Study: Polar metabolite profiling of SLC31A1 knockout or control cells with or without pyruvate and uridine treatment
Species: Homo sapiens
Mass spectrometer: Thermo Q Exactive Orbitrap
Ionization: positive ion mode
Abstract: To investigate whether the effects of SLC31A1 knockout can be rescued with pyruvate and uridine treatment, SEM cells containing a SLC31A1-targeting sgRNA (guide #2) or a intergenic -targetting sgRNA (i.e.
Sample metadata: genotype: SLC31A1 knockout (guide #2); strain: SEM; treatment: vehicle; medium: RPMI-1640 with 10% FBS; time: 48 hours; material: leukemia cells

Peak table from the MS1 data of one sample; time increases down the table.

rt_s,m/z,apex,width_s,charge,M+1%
526,329.086,7.9e4,30,-,-
526,331.112,7.4e4,9,-,-
528,351.009,3.4e5,15,-,-
528,266.106,1.7e5,33,-,-
528,611.081,1.6e5,7,-,-
528,276.998,1.5e5,19,-,-
528,246.061,1.5e5,19,-,-
528,363.061,1.3e5,13,-,-
528,387.102,1.3e5,38,-,-
528,405.208,9.5e4,12,-,-
528,127.020,8.6e4,10,-,-
529,374.129,3.2e5,12,-,-
529,168.011,3.2e5,15,-,-
529,486.071,3.0e5,18,-,-
529,255.016,2.8e5,13,-,-
529,72.080,2.3e5,9,-,-
529,400.143,2.2e5,34,-,-
529,237.006,2.1e5,16,-,-
529,98.983,1.6e5,24,-,-
529,205.082,1.5e5,16,-,-
529,424.107,1.4e5,40,-,-
529,126.017,1.3e5,9,-,-
529,146.045,1.2e5,37,-,-
529,370.096,1.1e5,15,-,-
529,316.059,9.1e4,7,-,-
529,323.060,8.5e4,9,-,-
529,407.128,7.9e4,46,-,-
529,344.096,7.8e4,9,-,-
529,173.044,7.6e4,19,-,-
529,395.026,6.4e4,6,-,-
531,204.044,4.0e5,37,-,-
531,206.066,3.7e5,15,-,-
531,288.069,2.7e5,18,-,-
531,338.085,1.5e5,22,-,-
531,373.036,1.5e5,13,-,-
531,137.059,1.1e5,9,-,-
531,140.034,9.0e4,33,-,-
531,559.154,8.2e4,9,-,-
532,95.013,3.5e5,15,-,-
532,218.066,2.8e5,34,-,-
532,97.027,2.7e5,15,-,-
532,98.984,2.6e5,9,-,-
532,584.067,2.3e5,10,-,-
532,347.095,2.2e5,46,-,-
532,312.092,2.2e5,22,-,-
532,405.112,1.6e5,40,-,-
532,87.016,1.5e5,12,-,-
532,442.117,1.5e5,37,-,-
532,176.055,1.3e5,22,-,-
532,695.127,1.3e5,9,-,-
532,243.050,1.1e5,33,-,-
532,293.115,7.7e4,12,-,-
534,416.066,3.9e5,25,-,-
534,458.085,2.2e5,18,-,-
534,329.144,2.0e5,18,-,-
534,112.039,1.9e5,34,-,-
534,248.035,1.8e5,9,-,-
534,456.070,1.4e5,33,-,-
534,423.123,1.3e5,36,-,-
534,279.090,1.1e5,36,-,-
534,251.112,1.1e5,40,-,-
534,434.110,9.7e4,33,-,-
534,185.044,8.3e4,22,-,-
534,381.101,7.0e4,10,-,-
535,375.039,3.8e5,27,-,-
535,147.081,2.9e5,16,-,-
535,426.123,2.1e5,61,-,-
535,531.092,1.9e5,13,-,-
535,128.034,1.7e5,27,-,-
535,430.062,1.5e5,24,-,-
535,258.054,1.5e5,19,-,-
535,113.023,1.4e5,33,-,-
535,280.136,1.1e5,44,-,-
535,159.029,1.0e5,19,-,-
535,394.144,9.0e4,12,-,-
535,385.071,8.7e4,22,-,-
535,190.050,8.6e4,12,-,-
535,375.051,7.6e4,21,-,-
537,370.051,3.1e5,10,-,-
537,339.069,2.8e5,41,-,-
537,130.043,2.7e5,13,-,-
537,384.041,2.4e5,22,-,-
537,394.077,2.2e5,22,-,-
537,403.083,2.0e5,37,-,-
537,408.112,2.0e5,43,-,-
537,410.072,1.9e5,27,-,-
537,379.133,1.7e5,22,-,-
537,270.054,1.5e5,36,-,-
537,391.017,1.3e5,18,-,-
537,385.134,1.2e5,21,-,-
537,216.050,1.1e5,28,-,-
537,404.128,1.1e5,101,-,-
537,311.050,1.1e5,7,-,-
537,73.789,1.1e5,10,-,-
537,177.066,1.0e5,25,-,-
537,250.105,8.8e4,21,-,-
537,415.097,8.5e4,28,-,-
537,80.049,7.8e4,9,-,-
537,75.100,6.8e4,10,-,-
538,429.058,2.1e5,22,-,-
538,265.111,1.9e5,47,-,-
538,435.018,1.2e5,16,-,-
538,178.123,1.2e5,16,-,-
538,693.129,8.5e4,37,-,-
538,234.097,8.2e4,31,-,-
540,144.982,2.5e5,56,-,-
540,281.061,2.2e5,46,-,-
540,234.061,1.5e5,34,-,-
540,848.125,1.4e5,12,-,-
540,417.068,1.3e5,22,-,-
540,434.096,1.2e5,22,-,-
540,165.113,9.0e4,36,-,-
540,789.124,8.4e4,6,-,-
540,431.056,7.9e4,16,-,-
541,428.138,2.7e5,55,-,-
541,74.023,2.7e5,4,-,-
541,73.790,2.1e5,10,-,-
541,200.068,1.5e5,7,-,-
541,85.052,1.4e5,10,-,-
541,351.042,1.3e5,16,-,-
541,402.113,7.1e4,18,-,-
541,460.203,6.4e4,6,-,-
543,123.055,3.4e5,47,-,-
543,225.039,1.7e5,13,-,-
543,216.063,1.7e5,9,-,-
543,381.112,1.6e5,24,-,-
543,327.070,1.4e5,36,-,-
543,139.039,7.7e4,12,-,-
543,231.050,6.9e4,13,-,-
544,74.023,3.9e5,9,-,-
544,363.091,3.8e5,28,-,-
544,433.107,3.6e5,36,-,-
544,88.039,3.6e5,12,-,-
544,157.061,3.4e5,13,-,-
544,414.123,1.7e5,40,-,-
544,492.114,1.7e5,12,-,-
544,190.119,1.3e5,12,-,-
544,124.063,1.1e5,24,-,-
544,365.106,1.1e5,104,-,-
546,525.156,3.4e5,10,-,-
546,134.058,3.1e5,10,-,-
546,543.167,2.0e5,12,-,-
546,457.129,1.3e5,9,-,-
546,301.113,1.3e5,9,-,-
546,321.079,1.2e5,36,-,-
546,317.047,9.3e4,10,-,-
546,271.043,9.0e4,21,-,-
546,168.085,8.0e4,30,-,-
547,231.061,2.0e5,10,-,-
547,400.097,1.6e5,13,-,-
547,460.053,1.3e5,37,-,-
547,378.101,1.1e5,33,-,-
547,308.097,1.1e5,41,-,-
547,205.191,9.6e4,28,-,-
547,309.092,8.9e4,12,-,-
547,171.029,8.5e4,15,-,-
547,290.087,8.4e4,10,-,-
547,209.044,8.2e4,38,-,-
547,360.091,7.3e4,18,-,-
547,101.017,7.2e4,18,-,-
547,304.113,6.7e4,15,-,-
548,340.086,3.3e5,16,-,-
548,339.102,2.9e5,19,-,-
548,127.039,2.8e5,10,-,-
548,347.059,2.7e5,34,-,-
548,320.108,1.4e5,25,-,-
548,170.045,1.3e5,37,-,-
548,241.082,1.3e5,19,-,-
548,253.092,1.2e5,16,-,-
548,373.074,1.2e5,38,-,-
548,421.107,1.1e5,53,-,-
548,275.107,9.5e4,19,-,-
548,227.102,8.7e4,34,-,-
548,376.133,8.0e4,19,-,-
548,357.139,7.3e4,6,-,-
548,274.080,7.1e4,13,-,-
548,158.045,7.0e4,15,-,-
550,666.126,3.3e5,21,1,25
550,172.060,3.1e5,24,-,-
550,178.071,2.6e5,12,-,-
550,264.071,2.6e5,15,-,-
550,364.097,2.3e5,13,-,-
550,200.055,2.3e5,18,-,-
550,229.082,2.3e5,13,-,-
550,358.123,2.3e5,36,-,-
550,155.045,2.2e5,12,-,-
550,380.117,2.1e5,41,-,-
550,195.076,2.0e5,21,-,-
550,289.053,1.9e5,36,-,-
550,346.063,1.6e5,16,-,-
550,254.087,1.6e5,18,-,-
550,569.144,1.6e5,18,-,-
550,272.088,1.4e5,15,-,-
550,333.106,1.3e5,15,-,-
550,345.042,1.3e5,15,-,-
550,303.069,1.2e5,36,-,-
550,386.118,1.2e5,22,-,-
550,333.101,1.1e5,10,-,-
550,277.074,1.1e5,9,-,-
550,216.086,1.0e5,24,-,-
